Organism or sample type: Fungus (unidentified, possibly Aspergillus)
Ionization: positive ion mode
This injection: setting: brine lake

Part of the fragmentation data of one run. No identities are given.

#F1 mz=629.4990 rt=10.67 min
283.176[16]
284.908[11]
297.278[13]
324.952[11]
333.065[11]
357.148[11]
389.250[11]
409.268[16]
438.289[11]
447.293[22]
457.324[11]
493.346[30]
497.350[11]
506.340[11]
517.369[18]
558.224[11]
563.379[12]
621.419[11]
625.324[11]
625.377[19]
625.464[17]
625.502[19]
625.537[83]
625.632[13]
626.380[12]
626.427[26]
626.544[45]
626.598[13]
626.755[16]
627.456[12]
627.510[26]
627.542[14]
629.498[999]

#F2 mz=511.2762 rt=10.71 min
406.311[53]
470.250[999]
471.252[289]
472.248[332]
473.251[77]
488.260[251]
489.263[90]
490.259[94]
498.255[131]
499.259[37]
500.253[50]
507.331[45]
511.275[98]

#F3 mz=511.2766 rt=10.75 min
406.311[68]
417.172[39]
470.249[999]
471.252[363]
472.248[332]
473.251[89]
488.260[287]
489.263[76]
490.258[118]
498.255[144]
499.258[41]
500.253[62]
507.331[87]
508.334[45]
509.454[40]
511.276[115]

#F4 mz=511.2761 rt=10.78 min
406.311[37]
407.317[32]
417.174[39]
470.250[999]
471.252[323]
472.249[354]
473.251[102]
488.260[324]
489.263[91]
490.258[126]
498.255[154]
499.259[36]
500.253[72]
507.331[177]
508.334[59]
509.455[61]
511.276[99]

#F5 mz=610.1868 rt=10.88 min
267.000[94]
281.053[130]
285.011[53]
299.062[62]
355.071[999]
356.072[298]
357.069[132]
400.986[74]
415.038[62]
416.038[31]
489.057[33]

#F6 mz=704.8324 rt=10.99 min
273.186[166]
294.939[256]
313.198[199]
351.225[301]
351.728[159]
371.242[220]
380.247[562]
380.749[274]
389.252[566]
390.256[147]
409.268[790]
409.769[318]
437.281[156]
438.289[684]
438.791[306]
439.292[156]
447.294[872]
466.303[140]
467.309[999]
467.813[300]
496.331[626]
496.831[429]
503.321[139]
505.338[560]
525.352[480]
525.853[367]
554.371[326]
554.875[183]
563.377[471]
564.381[140]
583.397[161]
612.418[149]
621.419[543]
622.424[220]
679.463[677]
680.465[234]

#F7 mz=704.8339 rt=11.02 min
273.187[215]
294.940[395]
313.200[354]
331.208[239]
351.225[224]
362.926[233]
371.242[293]
380.248[770]
380.749[195]
389.252[605]
409.268[936]
409.770[374]
429.782[193]
438.290[929]
438.791[374]
439.293[199]
447.295[945]
448.298[279]
467.311[999]
467.811[523]
496.330[773]
496.834[339]
505.335[610]
525.352[506]
525.856[254]
554.374[390]
554.875[229]
563.378[585]
583.396[231]
583.897[230]
603.410[189]
612.417[258]
621.420[537]
670.456[195]
679.462[719]
680.464[333]

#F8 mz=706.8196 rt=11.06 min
273.187[17]
331.210[16]
351.226[34]
371.241[20]
380.245[53]
380.748[28]
389.253[60]
409.267[82]
409.771[31]
410.271[17]
429.283[23]
437.281[16]
438.289[91]
438.791[46]
447.294[69]
467.309[79]
467.811[41]
487.324[18]
496.331[67]
496.833[43]
505.335[59]
506.340[16]
525.352[51]
525.854[27]
554.372[34]
554.875[22]
563.379[44]
564.382[16]
583.395[20]
583.896[18]
603.407[18]
621.419[53]
622.423[21]
679.463[47]
680.464[24]
706.820[999]

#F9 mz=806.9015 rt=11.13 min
291.216[111]
362.927[159]
389.253[385]
429.280[120]
430.917[127]
445.277[249]
447.294[600]
448.297[167]
503.321[251]
505.336[624]
506.339[124]
561.363[237]
563.377[971]
564.382[192]
619.404[270]
621.419[728]
622.421[288]
675.428[107]
677.445[301]
678.448[127]
679.461[874]
680.464[270]
735.486[367]
736.493[177]
737.504[999]
738.508[377]
739.511[122]
788.873[431]
789.207[413]
789.541[222]
793.530[315]
794.536[153]
795.546[707]
796.547[305]
803.533[124]

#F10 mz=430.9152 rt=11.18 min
294.938[48]
309.280[70]
311.295[174]
312.297[52]
363.120[40]
365.106[46]
427.340[63]
428.305[41]
428.335[38]
429.282[34]
429.319[999]

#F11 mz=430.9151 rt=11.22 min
294.939[129]
309.279[178]
311.295[243]
312.299[107]
383.063[44]
427.301[42]
427.343[78]
428.303[73]
428.374[55]
429.283[50]
429.319[999]

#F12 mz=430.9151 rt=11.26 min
251.049[80]
283.262[41]
294.939[197]
309.280[503]
310.283[135]
311.295[999]
312.298[235]
365.103[82]
427.339[55]
428.335[39]
428.373[98]
429.319[766]
429.376[43]
